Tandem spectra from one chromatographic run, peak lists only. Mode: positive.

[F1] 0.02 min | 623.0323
top (>60%): [540.0063 / 623.0327]
high (25-60%): [477.9887 / 558.0137]
mid (5-25%): [331.9536 / 393.9683 / 413.9772 / 455.9880 / 475.9926 / 541.0103]

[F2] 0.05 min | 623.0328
top (>60%): [540.0073 / 623.0323]
high (25-60%): [477.9888 / 558.0169]
mid (5-25%): [331.9521 / 393.9696 / 413.9775 / 415.9727 / 455.9870 / 475.9932]

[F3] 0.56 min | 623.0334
top (>60%): [540.0073 / 623.0309]
high (25-60%): [393.9702 / 477.9914 / 558.0179]
mid (5-25%): [331.9555 / 413.9760 / 415.9735 / 455.9873 / 475.9901]

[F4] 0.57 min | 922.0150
top (>60%): [922.0110]
mid (5-25%): [221.0159 / 248.0505 / 258.1080 / 280.0936 / 678.9845]
low (<5%): [148.9265 / 297.0658 / 811.8577]

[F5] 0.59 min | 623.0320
top (>60%): [540.0056 / 623.0322]
high (25-60%): [393.9693 / 477.9904 / 558.0168]
mid (5-25%): [331.9509 / 413.9790 / 415.9747 / 455.9895 / 475.9942]

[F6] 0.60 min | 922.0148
top (>60%): [922.0087]
mid (5-25%): [176.0835 / 181.0155 / 242.0310 / 248.0571 / 258.1134 / 561.9540 / 586.9248 / 791.0129]
low (<5%): [601.1360]

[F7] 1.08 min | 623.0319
top (>60%): [540.0068 / 623.0308]
high (25-60%): [475.9938 / 477.9872 / 558.0178]
mid (5-25%): [331.9532 / 393.9695 / 413.9749 / 415.9746 / 455.9867]

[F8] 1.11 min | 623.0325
top (>60%): [540.0054 / 623.0309]
high (25-60%): [477.9907 / 558.0168]
mid (5-25%): [331.9549 / 393.9677 / 413.9769 / 415.9721 / 455.9875 / 475.9930]

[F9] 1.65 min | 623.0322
top (>60%): [540.0060 / 623.0316]
high (25-60%): [477.9864 / 558.0192]
mid (5-25%): [393.9679 / 413.9755 / 415.9733 / 455.9886 / 475.9929 / 541.0098]

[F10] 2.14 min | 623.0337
top (>60%): [540.0052 / 623.0314]
high (25-60%): [475.9928 / 477.9892 / 558.0176]
mid (5-25%): [393.9670 / 413.9775 / 415.9737 / 455.9863 / 541.0088]

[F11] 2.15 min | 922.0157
top (>60%): [922.0179]
mid (5-25%): [288.1263]
low (<5%): [301.1209 / 414.1992 / 601.0884 / 718.9527]

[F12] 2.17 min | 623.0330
top (>60%): [540.0062 / 623.0306]
high (25-60%): [477.9883 / 558.0190]
mid (5-25%): [331.9563 / 393.9678 / 413.9759 / 415.9737 / 455.9882 / 475.9919]

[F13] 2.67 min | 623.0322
top (>60%): [540.0068 / 623.0315]
high (25-60%): [477.9874 / 558.0170]
mid (5-25%): [331.9539 / 393.9733 / 413.9765 / 455.9860 / 475.9937 / 541.0113]

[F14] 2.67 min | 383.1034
top (>60%): [191.0495]
high (25-60%): [106.9996 / 114.0796 / 116.0685 / 131.0135 / 148.0422]
mid (5-25%): [102.0394 / 113.0721 / 141.0680 / 223.0187]

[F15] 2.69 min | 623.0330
top (>60%): [540.0065 / 623.0317]
high (25-60%): [393.9691 / 475.9949 / 477.9899 / 558.0165]
mid (5-25%): [331.9538 / 413.9759 / 455.9835 / 541.0060]

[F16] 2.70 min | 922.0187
top (>60%): [922.0128]
high (25-60%): [301.0692]
mid (5-25%): [302.0613]
low (<5%): [301.1386 / 357.1681 / 405.0838 / 541.1647 / 577.1271 / 610.0704 / 789.9927]

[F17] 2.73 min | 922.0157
top (>60%): [922.0121]
mid (5-25%): [204.0917 / 301.0704]
low (<5%): [243.1209 / 302.0711 / 527.0934 / 576.1229 / 622.0225 / 789.9370 / 789.9883]

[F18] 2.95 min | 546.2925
top (>60%): [197.1271 / 203.1004]
high (25-60%): [169.1317 / 217.1332]
mid (5-25%): [98.0609 / 120.0850 / 204.1132 / 245.1141 / 447.2306 / 546.2968]

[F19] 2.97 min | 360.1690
top (>60%): [316.1812]
high (25-60%): [245.1084 / 360.1675]
mid (5-25%): [199.1436 / 201.1162 / 246.1089 / 257.1008 / 289.1255 / 317.1777 / 342.1494]

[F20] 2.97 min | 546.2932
top (>60%): [203.1038]
high (25-60%): [197.1272]
mid (5-25%): [120.0844 / 169.1374 / 204.1053 / 217.1341 / 245.1218 / 344.1985 / 350.1611 / 546.2974]

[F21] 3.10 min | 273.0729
top (>60%): [109.0757 / 163.1237]
high (25-60%): [273.0738]
mid (5-25%): [110.0786 / 131.0151 / 164.1230 / 165.0665 / 193.0958 / 207.1003 / 208.1246]

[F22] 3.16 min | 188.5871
top (>60%): [173.0768]
high (25-60%): [169.0347]
mid (5-25%): [168.9921 / 174.0700]

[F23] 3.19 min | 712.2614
top (>60%): [215.1403]
high (25-60%): [500.2710]
mid (5-25%): [187.1469 / 247.1332 / 248.1331 / 254.1456 / 272.1532 / 330.1630 / 387.1662 / 387.1913]

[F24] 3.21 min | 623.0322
top (>60%): [540.0072 / 623.0336]
high (25-60%): [475.9921 / 477.9878 / 558.0186]
mid (5-25%): [393.9713 / 413.9790 / 415.9716 / 455.9863 / 541.0098]

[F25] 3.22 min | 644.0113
top (>60%): [217.1189]
high (25-60%): [183.1462 / 187.1434 / 215.1367 / 218.1222]
mid (5-25%): [159.0790 / 211.1432 / 216.1458 / 229.1470 / 331.2108]

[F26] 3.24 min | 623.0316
top (>60%): [540.0060 / 623.0314]
high (25-60%): [393.9714 / 475.9912 / 477.9895 / 558.0162]
mid (5-25%): [331.9510 / 413.9721 / 415.9704 / 455.9889]

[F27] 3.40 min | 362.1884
top (>60%): [362.1842]
high (25-60%): [120.0773 / 133.0973 / 151.0840 / 152.1353 / 159.0506 / 185.0931 / 195.0702 / 200.0409 / 251.0840]

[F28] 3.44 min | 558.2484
top (>60%): [172.0714]
high (25-60%): [170.0564]
mid (5-25%): [173.0715 / 253.1922 / 442.2724 / 460.2791 / 461.2838]
low (<5%): [126.0660 / 171.0559 / 443.2646]

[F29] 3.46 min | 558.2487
top (>60%): [172.0723]
high (25-60%): [170.0563]
mid (5-25%): [171.0610 / 173.0697 / 269.1884 / 440.2573 / 458.2645 / 459.2635 / 460.2755]
low (<5%): [253.1912]

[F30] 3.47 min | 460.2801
top (>60%): [170.0542 / 172.0705]
mid (5-25%): [126.0657 / 161.0930 / 171.0604 / 173.0767 / 196.0713 / 269.1890 / 440.2464 / 458.2664]

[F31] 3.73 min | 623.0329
top (>60%): [540.0067 / 623.0315]
high (25-60%): [477.9876 / 558.0175]
mid (5-25%): [393.9701 / 413.9742 / 415.9714 / 455.9876 / 475.9923 / 541.0096]

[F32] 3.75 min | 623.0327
top (>60%): [540.0061 / 623.0309]
high (25-60%): [477.9906 / 558.0150]
mid (5-25%): [393.9692 / 413.9763 / 415.9710 / 455.9869 / 475.9946 / 541.0062]

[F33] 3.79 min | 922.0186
top (>60%): [922.0161]
mid (5-25%): [276.1296 / 790.0000]
low (<5%): [183.0827 / 217.1066 / 251.1832 / 333.2075 / 529.1039 / 556.2678 / 919.0561]

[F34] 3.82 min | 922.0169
top (>60%): [922.0168]
mid (5-25%): [215.1392 / 341.1627 / 789.9771]
low (<5%): [224.1573 / 342.1670 / 392.2059 / 606.2620 / 842.3948 / 908.3311]

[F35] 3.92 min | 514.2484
top (>60%): [209.1334 / 335.1989]
high (25-60%): [126.0218 / 208.0624 / 317.1891 / 353.2131]
mid (5-25%): [227.1432 / 336.2007 / 351.2298 / 478.2222]

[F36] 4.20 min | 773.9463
top (>60%): [462.2650]
high (25-60%): [463.2692 / 480.2762 / 498.2866]
mid (5-25%): [337.2512 / 464.2688 / 481.2798 / 499.2890 / 516.2976]
low (<5%): [338.2537]

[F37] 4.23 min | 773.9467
top (>60%): [462.2658]
high (25-60%): [463.2696 / 480.2762 / 498.2865]
mid (5-25%): [337.2509 / 464.2670 / 481.2805 / 499.2914 / 516.2974]
low (<5%): [482.2783]

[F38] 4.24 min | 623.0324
top (>60%): [540.0054 / 623.0314]
high (25-60%): [477.9895 / 558.0172]
mid (5-25%): [331.9543 / 393.9707 / 413.9769 / 415.9717 / 455.9869 / 475.9934]

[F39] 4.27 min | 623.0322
top (>60%): [540.0056 / 623.0316]
high (25-60%): [477.9885 / 558.0161]
mid (5-25%): [331.9542 / 393.9696 / 413.9777 / 415.9725 / 455.9861 / 475.9933]

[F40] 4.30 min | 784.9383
top (>60%): [462.2646 / 538.2808]
high (25-60%): [463.2688 / 480.2765 / 539.2857]
mid (5-25%): [337.2523 / 498.2885 / 502.2558 / 520.2705 / 540.2841]

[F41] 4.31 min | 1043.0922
top (>60%): [480.2759 / 538.2841]
high (25-60%): [462.2644 / 498.2877 / 516.2979 / 539.2872 / 1031.5947]
mid (5-25%): [463.2719 / 499.2904 / 1032.5992]

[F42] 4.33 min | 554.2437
top (>60%): [554.2459]
mid (5-25%): [536.2383]
low (<5%): [148.0091 / 395.2587 / 413.2488 / 484.2216 / 500.2235 / 518.2226 / 537.2368 / 538.2362]

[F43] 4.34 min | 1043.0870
top (>60%): [538.2776]
high (25-60%): [462.2629 / 480.2793 / 498.2887 / 516.3016]
mid (5-25%): [463.2736 / 481.2775 / 499.2952 / 539.2874 / 1031.5905]

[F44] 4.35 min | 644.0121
top (>60%): [554.2489]
high (25-60%): [555.2504]
mid (5-25%): [205.0509 / 247.1243 / 462.2601 / 554.1722 / 555.1843 / 556.2557 / 560.2653 / 572.2523]

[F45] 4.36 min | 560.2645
top (>60%): [560.2627]
low (<5%): [337.2432 / 506.2464 / 522.2029 / 522.2399 / 524.2405 / 525.2378 / 554.2452 / 555.2562 / 558.2385]

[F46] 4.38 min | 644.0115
top (>60%): [554.2448]
high (25-60%): [555.2507]
mid (5-25%): [208.0574 / 337.2537 / 355.0678 / 462.2630 / 554.1165 / 556.2466 / 572.2552 / 644.0110]

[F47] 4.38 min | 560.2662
top (>60%): [560.2665]
mid (5-25%): [488.2830 / 558.2416]
low (<5%): [253.1897 / 489.2924 / 506.2218 / 506.2857 / 524.2414 / 554.2366 / 555.2567]

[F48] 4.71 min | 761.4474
top (>60%): [464.2780]
high (25-60%): [486.2629 / 504.2714 / 522.2853 / 523.2877]
mid (5-25%): [465.2809 / 466.2854 / 482.2903 / 483.3014 / 505.2800]

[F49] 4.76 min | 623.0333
top (>60%): [540.0073 / 623.0334]
high (25-60%): [477.9895 / 558.0185]
mid (5-25%): [331.9528 / 393.9721 / 413.9768 / 415.9736 / 455.9865 / 475.9958]

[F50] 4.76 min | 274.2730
top (>60%): [274.2708]
mid (5-25%): [106.0879 / 195.1289 / 256.2647 / 257.2721]
low (<5%): [102.0766 / 109.1007 / 161.0721 / 230.2474 / 256.1772]

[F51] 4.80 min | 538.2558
top (>60%): [148.0056 / 413.2676 / 502.2292 / 520.2339 / 521.2542]
high (25-60%): [197.1244 / 459.3117 / 484.2547 / 503.2468 / 504.2244]

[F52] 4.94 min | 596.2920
top (>60%): [596.2920]
high (25-60%): [594.2732]
mid (5-25%): [578.2856]
low (<5%): [363.3074 / 381.3070 / 382.3200 / 526.2952 / 542.2728 / 576.2593 / 579.2868]

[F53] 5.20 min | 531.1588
top (>60%): [313.0753]
mid (5-25%): [295.0701 / 314.0813 / 355.1210 / 367.2953 / 413.3023 / 414.3105 / 505.2828 / 523.2862]
low (<5%): [201.1621]

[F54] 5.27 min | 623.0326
top (>60%): [540.0071 / 623.0353]
high (25-60%): [393.9695 / 475.9930 / 477.9878 / 558.0190]
mid (5-25%): [413.9740 / 415.9705 / 455.9837 / 541.0070]

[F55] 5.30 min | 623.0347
top (>60%): [540.0052 / 623.0312]
high (25-60%): [475.9945 / 477.9899 / 558.0172]
mid (5-25%): [351.9601 / 393.9703 / 413.9765 / 415.9747 / 455.9843]

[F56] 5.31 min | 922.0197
top (>60%): [922.0150]
mid (5-25%): [539.2651]
low (<5%): [136.0026 / 202.9917 / 261.1094 / 301.1662 / 502.0024 / 536.2972]

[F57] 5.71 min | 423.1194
top (>60%): [405.1040]
high (25-60%): [346.0921]
mid (5-25%): [347.0888 / 406.1176]
low (<5%): [146.9827 / 253.2608 / 359.0913 / 390.0846 / 402.2950 / 421.2259]

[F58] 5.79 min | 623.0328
top (>60%): [540.0084 / 623.0329]
high (25-60%): [393.9717 / 477.9879 / 558.0201]
mid (5-25%): [413.9744 / 415.9745 / 455.9845 / 475.9922 / 541.0111]

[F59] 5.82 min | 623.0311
top (>60%): [540.0061 / 623.0335]
high (25-60%): [393.9697 / 477.9871 / 558.0155]
mid (5-25%): [331.9548 / 413.9763 / 415.9728 / 455.9850 / 475.9884]

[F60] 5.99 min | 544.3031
top (>60%): [148.0031]
mid (5-25%): [146.9827 / 150.0037 / 179.0931 / 195.0999 / 408.9352 / 418.3043 / 419.2914 / 486.2805 / 544.3069]

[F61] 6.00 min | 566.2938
top (>60%): [566.2856]
mid (5-25%): [135.0048 / 175.1189 / 184.0025 / 193.1933 / 216.9608 / 277.0392]

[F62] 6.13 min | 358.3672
top (>60%): [358.3635]
mid (5-25%): [106.0874 / 340.3530]
low (<5%): [133.0683 / 196.0897 / 307.2556 / 314.3345]

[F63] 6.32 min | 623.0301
top (>60%): [540.0050 / 623.0332]
high (25-60%): [393.9699 / 455.9923 / 477.9853 / 558.0151]
mid (5-25%): [331.9589 / 413.9781 / 415.9677 / 475.9890]

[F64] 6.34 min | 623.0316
top (>60%): [540.0038 / 623.0337]
high (25-60%): [477.9878 / 558.0157]
mid (5-25%): [289.9377 / 331.9533 / 393.9680 / 415.9709 / 455.9882 / 475.9934]

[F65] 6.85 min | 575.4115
top (>60%): [575.4140]
mid (5-25%): [109.0949 / 126.0925 / 184.0725 / 204.9845 / 440.2587 / 528.2142 / 573.3752]
low (<5%): [148.9216 / 192.0019]

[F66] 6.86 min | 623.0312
top (>60%): [540.0034 / 623.0331]
high (25-60%): [477.9884 / 558.0136]
mid (5-25%): [184.0728 / 393.9662 / 415.9710 / 455.9868 / 475.9937 / 541.0048]

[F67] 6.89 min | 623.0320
top (>60%): [540.0046 / 623.0308]
high (25-60%): [184.0737 / 393.9696 / 475.9954 / 477.9917 / 558.0138]
mid (5-25%): [413.9746 / 415.9721 / 455.9904]

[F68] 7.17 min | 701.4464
top (>60%): [373.2080]
mid (5-25%): [184.0728 / 349.2008 / 374.2114 / 644.0211]
low (<5%): [133.9733 / 248.0248 / 299.1871 / 350.2104 / 362.9158]

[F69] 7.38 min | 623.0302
top (>60%): [540.0090 / 623.0345]
high (25-60%): [393.9689 / 475.9904 / 477.9908 / 558.0176]
mid (5-25%): [331.9531 / 413.9714 / 415.9728 / 455.9852]

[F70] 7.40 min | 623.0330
top (>60%): [540.0035 / 623.0314]
high (25-60%): [393.9685 / 415.9719 / 475.9902 / 477.9894 / 558.0200]
mid (5-25%): [331.9578 / 413.9771 / 455.9851]

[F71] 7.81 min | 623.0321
top (>60%): [540.0038 / 623.0333]
high (25-60%): [477.9948 / 558.0232]
mid (5-25%): [289.9429 / 393.9611 / 413.9803 / 415.9669 / 455.9879 / 475.9958]

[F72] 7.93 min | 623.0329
top (>60%): [540.0081 / 623.0293]
high (25-60%): [393.9680 / 455.9886 / 477.9878 / 558.0167]
mid (5-25%): [413.9785 / 415.9751 / 475.9937 / 541.0106]

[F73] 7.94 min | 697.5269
top (>60%): [514.4561]
high (25-60%): [515.4580 / 638.4501]
mid (5-25%): [146.9813 / 184.0740 / 638.3367 / 639.4263 / 639.4656 / 640.4477 / 697.5364]

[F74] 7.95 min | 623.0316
top (>60%): [540.0021 / 623.0285]
high (25-60%): [477.9870 / 558.0130]
mid (5-25%): [331.9566 / 393.9695 / 413.9707 / 415.9798 / 455.9911 / 475.9918]

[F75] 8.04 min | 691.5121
top (>60%): [691.5095]
mid (5-25%): [184.0735 / 226.9481 / 329.2445 / 339.2953 / 353.2283 / 689.5256]
low (<5%): [200.9529 / 625.0484]

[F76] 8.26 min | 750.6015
top (>60%): [413.2657]
high (25-60%): [414.2702]
mid (5-25%): [184.0710 / 189.0157 / 301.1434 / 415.2692]

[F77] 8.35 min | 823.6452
top (>60%): [184.0724]
mid (5-25%): [146.9831 / 158.9626 / 185.0667 / 216.9113 / 226.9490 / 640.5994 / 642.5858 / 764.5809]
low (<5%): [638.5875]

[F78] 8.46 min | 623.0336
top (>60%): [540.0055 / 623.0352]
high (25-60%): [393.9655 / 415.9714 / 477.9895 / 541.0134 / 558.0195]
mid (5-25%): [331.9549 / 351.9566 / 455.9923]

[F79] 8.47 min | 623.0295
top (>60%): [540.0085 / 623.0345]
high (25-60%): [415.9742 / 455.9904 / 477.9930 / 558.0164]
mid (5-25%): [331.9539 / 351.9469 / 393.9548 / 475.9890]

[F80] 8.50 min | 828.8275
top (>60%): [184.0729]
mid (5-25%): [158.9663 / 185.0751 / 200.9538 / 216.9268 / 226.9507 / 352.9083]
low (<5%): [174.9617 / 497.9288 / 627.5428]

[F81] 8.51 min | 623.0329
top (>60%): [540.0059 / 623.0311]
high (25-60%): [393.9668 / 477.9933 / 558.0153]
mid (5-25%): [351.9622 / 413.9774 / 415.9724 / 455.9917 / 475.9869]

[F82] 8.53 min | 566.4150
top (>60%): [566.4156]
high (25-60%): [158.9643 / 226.9474 / 298.1732]
mid (5-25%): [276.1927 / 284.2875 / 298.1161 / 298.1414 / 312.3254 / 330.3409]

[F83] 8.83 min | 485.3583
top (>60%): [485.3634]
mid (5-25%): [184.8820 / 216.9256 / 228.2384 / 447.3364]
low (<5%): [158.9680 / 226.8841]

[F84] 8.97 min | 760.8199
top (>60%): [184.0726]
high (25-60%): [226.9480]
mid (5-25%): [158.9630 / 185.0751 / 200.9527 / 216.9216 / 352.8989]
low (<5%): [218.9136 / 354.8950 / 378.9031]

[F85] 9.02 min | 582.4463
top (>60%): [582.4471]
mid (5-25%): [276.2006 / 298.1744 / 299.1568]
low (<5%): [158.9643 / 174.9555 / 226.9479 / 252.8786 / 277.1325 / 299.1807]

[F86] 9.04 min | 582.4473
top (>60%): [582.4531]
mid (5-25%): [135.0040 / 158.9645 / 175.0345 / 226.9521 / 243.8515 / 243.9354 / 276.1858 / 298.1787 / 299.1851]

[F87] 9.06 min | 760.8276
top (>60%): [184.0730 / 226.9523]
high (25-60%): [200.9520 / 216.9281]
mid (5-25%): [135.0009 / 158.9624 / 218.9196 / 336.9200 / 354.9080 / 420.8851]

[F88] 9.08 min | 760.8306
top (>60%): [184.0744 / 226.9502]
high (25-60%): [216.9228]
mid (5-25%): [135.0074 / 158.9640 / 185.0714 / 200.9370 / 218.9168 / 352.9057 / 404.8685]

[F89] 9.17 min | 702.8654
top (>60%): [184.0732]
high (25-60%): [226.9532]
mid (5-25%): [158.9634 / 185.0754 / 200.9502]
low (<5%): [227.9534 / 362.9144 / 430.9146]

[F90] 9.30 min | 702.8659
top (>60%): [184.0731 / 226.9512]
mid (5-25%): [158.9632 / 185.0761 / 200.9525 / 227.9566 / 362.9214]
low (<5%): [216.9238 / 294.9503 / 336.9221]

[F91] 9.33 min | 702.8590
top (>60%): [184.0748 / 226.9516]
mid (5-25%): [158.9638 / 200.9566 / 216.9196]
low (<5%): [184.8886 / 185.0772 / 227.9479 / 228.9586 / 362.9219]

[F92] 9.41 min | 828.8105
top (>60%): [226.9527]
high (25-60%): [200.9512 / 216.9227]
mid (5-25%): [184.0733 / 218.9143 / 294.9418 / 336.9260 / 352.9048 / 362.9174 / 420.8781]

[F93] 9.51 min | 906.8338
top (>60%): [226.9501]
high (25-60%): [362.9199 / 430.9134]
mid (5-25%): [158.9632 / 200.9550 / 228.9575 / 270.9742 / 294.9355 / 498.8972 / 652.5679]

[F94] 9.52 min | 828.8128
top (>60%): [226.9504]
high (25-60%): [216.9258]
mid (5-25%): [158.9615 / 184.0697 / 200.9554 / 218.9181 / 228.9613 / 294.9423 / 352.8981 / 420.8809]

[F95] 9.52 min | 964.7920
top (>60%): [226.9496]
mid (5-25%): [158.9628 / 200.9518 / 216.9187 / 336.9283 / 352.8987 / 420.8879 / 430.9177 / 488.8687 / 556.8550]

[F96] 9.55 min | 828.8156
top (>60%): [226.9509]
high (25-60%): [216.9229 / 352.9003]
mid (5-25%): [158.9675 / 200.9490 / 294.9419 / 354.8897 / 362.9183 / 420.8876 / 430.9251]

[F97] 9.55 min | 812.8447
top (>60%): [184.0733]
high (25-60%): [200.9495]
mid (5-25%): [135.0036 / 146.9793 / 158.9653 / 216.9245 / 226.9509 / 336.9312 / 404.9221 / 627.5270]

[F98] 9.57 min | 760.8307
top (>60%): [226.9530]
high (25-60%): [158.9645 / 184.0770 / 216.9237 / 218.9205]
mid (5-25%): [200.9511 / 352.8895 / 354.8853 / 362.9288 / 420.8795]

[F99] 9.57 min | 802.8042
top (>60%): [226.9513]
high (25-60%): [158.9624 / 200.9502]
mid (5-25%): [184.0721 / 190.9241 / 270.9720 / 326.8986 / 336.9254 / 362.9081 / 394.8808]

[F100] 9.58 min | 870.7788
top (>60%): [226.9500]
high (25-60%): [200.9527]
mid (5-25%): [158.9637 / 258.9034 / 270.9820 / 294.9223 / 362.8839 / 362.9272 / 394.8819 / 430.8988]

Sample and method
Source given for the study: animalia
Instrument: maXis
Preparation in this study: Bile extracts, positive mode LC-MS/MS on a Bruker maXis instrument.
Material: bile
Method: positive mode LC-MS/MS, maXis
Study: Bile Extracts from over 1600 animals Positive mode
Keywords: Bile Acids, Animals, Bile Salts
